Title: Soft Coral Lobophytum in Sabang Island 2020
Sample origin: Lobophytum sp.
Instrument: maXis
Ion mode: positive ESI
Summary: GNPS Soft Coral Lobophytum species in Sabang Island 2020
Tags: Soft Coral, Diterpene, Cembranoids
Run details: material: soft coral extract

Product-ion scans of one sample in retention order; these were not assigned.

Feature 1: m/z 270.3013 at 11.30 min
81.033  28
97.033  17
102.096  28
119.059  23
148.063  30
159.094  22
181.061  18
184.188  23
186.202  355
187.203  43
226.235  124
227.239  56
230.125  20
270.302  1000

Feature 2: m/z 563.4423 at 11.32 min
237.092  21
252.252  18
264.254  272
265.258  24
267.254  17
279.214  17
282.266  47
298.337  22
307.194  91
308.194  23
560.519  148
561.399  47
561.526  30
563.442  1000

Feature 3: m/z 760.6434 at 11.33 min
101.040  27
182.057  34
196.076  228
197.075  35
371.244  26
389.258  15
428.375  16
476.323  18
504.371  15
739.596  18
757.611  110
758.557  56
758.612  92
760.644  1000

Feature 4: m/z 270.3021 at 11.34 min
93.037  19
100.080  19
102.099  17
121.074  17
184.185  17
186.201  296
187.204  31
226.233  116
227.237  23
229.095  18
254.233  23
270.301  1000

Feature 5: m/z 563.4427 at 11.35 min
107.057  12
123.051  11
264.258  40
267.256  16
282.267  11
293.161  10
307.193  65
308.197  19
560.518  93
561.282  10
561.358  25
561.411  31
561.523  25
563.441  1000

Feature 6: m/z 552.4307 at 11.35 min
119.057  71
145.075  67
157.077  69
161.111  60
171.095  75
177.142  58
191.122  81
205.140  219
336.235  137
459.360  136
460.361  66
472.365  177
473.369  68
550.626  1000

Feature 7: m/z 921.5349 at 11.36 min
551.266  76
552.270  71
625.222  1000
626.225  492
627.220  400
628.224  119
642.221  98
643.233  501
644.235  235
645.229  201
646.230  70
903.525  109
904.526  82
921.534  165

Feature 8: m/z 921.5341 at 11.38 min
593.197  75
625.221  1000
626.226  415
627.220  419
628.221  136
642.226  79
643.232  378
644.233  179
645.229  176
646.235  59
903.522  119
904.523  86
905.520  59
921.532  130

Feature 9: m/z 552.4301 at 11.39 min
205.140  84
296.318  44
336.235  53
459.360  61
472.367  64
550.627  1000

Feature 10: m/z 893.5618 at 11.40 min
539.240  1000
540.244  379
541.247  74
614.249  44
615.258  247
616.261  88
893.559  348

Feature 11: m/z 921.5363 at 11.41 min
591.263  68
621.269  99
622.272  83
625.223  1000
626.224  429
627.221  436
628.231  127
640.289  89
642.228  91
643.233  389
644.236  208
645.231  215
903.521  118
921.532  90

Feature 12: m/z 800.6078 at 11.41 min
104.076  225
105.080  17
132.075  56
184.051  44
185.053  13
544.369  12
733.599  20
734.592  18
738.500  15
739.504  12
797.529  78
797.628  54
798.591  81
800.608  1000

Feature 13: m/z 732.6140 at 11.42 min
196.075  227
197.076  25
349.190  163
350.192  24
381.347  21
383.363  41
428.371  120
429.370  25
603.463  19
691.538  18
692.555  16
729.604  80
730.604  81
732.613  1000

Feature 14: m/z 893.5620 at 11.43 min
539.240  1000
540.244  358
541.247  81
615.258  204
616.264  70
893.560  279

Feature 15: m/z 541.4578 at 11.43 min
123.013  26
181.058  20
256.250  21
282.268  22
283.272  22
284.279  33
285.212  14
295.143  15
311.281  15
312.285  14
538.591  16
539.279  19
539.319  17
541.457  1000

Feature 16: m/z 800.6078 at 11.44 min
104.076  173
132.074  97
178.085  23
184.052  66
237.062  11
343.220  13
472.355  19
733.597  15
734.600  15
738.510  13
797.530  69
797.623  37
798.586  89
800.607  1000

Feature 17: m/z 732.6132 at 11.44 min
84.995  24
147.092  50
196.075  353
197.078  43
349.188  269
381.343  31
383.353  30
428.369  125
429.370  43
447.300  24
691.545  34
729.599  117
730.598  111
732.615  1000

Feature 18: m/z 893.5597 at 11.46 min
539.240  1000
540.242  383
541.248  71
615.258  214
616.261  84
893.559  273

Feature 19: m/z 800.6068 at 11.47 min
104.076  194
132.076  66
178.085  17
184.052  71
338.177  46
355.177  20
472.362  16
733.603  12
738.502  11
797.531  39
797.636  35
798.524  20
798.597  68
800.607  1000

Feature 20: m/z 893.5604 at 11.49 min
539.240  1000
540.243  381
541.247  65
615.258  214
616.264  85
893.560  289

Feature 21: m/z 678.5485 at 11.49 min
220.149  18
358.299  160
359.303  45
422.301  439
423.303  125
424.301  39
614.546  258
615.554  96
616.558  27
675.515  30
675.596  18
676.552  32
678.548  1000

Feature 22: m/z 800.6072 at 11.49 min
104.076  178
132.073  74
167.958  20
184.051  74
196.077  24
325.133  14
338.175  87
339.179  24
355.179  26
738.495  22
797.536  47
797.621  36
798.591  73
800.606  1000

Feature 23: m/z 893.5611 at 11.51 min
539.241  1000
540.243  380
541.246  70
615.258  236
616.260  96
893.560  311

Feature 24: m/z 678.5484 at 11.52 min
358.301  163
359.302  49
360.314  24
422.301  418
423.303  138
424.304  24
614.552  207
615.556  93
616.552  17
675.518  38
675.578  26
676.543  42
678.548  1000

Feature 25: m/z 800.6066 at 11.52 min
104.076  185
132.075  70
178.087  23
184.052  41
325.135  13
338.176  87
339.178  24
355.177  23
452.358  13
738.501  13
797.535  38
797.631  27
798.585  70
800.606  1000

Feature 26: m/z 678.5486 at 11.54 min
84.995  30
331.258  24
358.299  199
359.303  41
367.275  26
422.301  534
423.305  135
424.303  25
614.546  240
615.551  112
616.559  47
675.519  52
676.547  53
678.549  1000

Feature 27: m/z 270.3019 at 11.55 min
83.050  55
97.067  35
102.097  31
167.086  22
184.190  40
186.200  362
187.203  48
226.237  102
254.237  44
268.250  44
270.302  1000

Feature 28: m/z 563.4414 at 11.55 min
121.074  25
149.071  37
223.078  17
267.256  35
304.247  68
305.251  25
307.194  47
309.204  28
560.388  15
560.514  145
561.357  22
561.396  22
561.503  63
563.442  1000

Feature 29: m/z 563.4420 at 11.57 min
121.073  16
131.059  12
145.077  25
149.070  23
282.269  14
304.250  38
307.191  42
308.189  17
309.208  18
560.507  116
561.353  14
561.394  20
561.512  56
563.441  1000

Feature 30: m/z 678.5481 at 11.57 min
279.142  23
358.300  168
359.301  40
360.315  43
422.302  540
423.301  194
424.297  29
614.547  226
615.549  105
616.539  24
675.380  23
675.465  27
676.539  54
678.549  1000
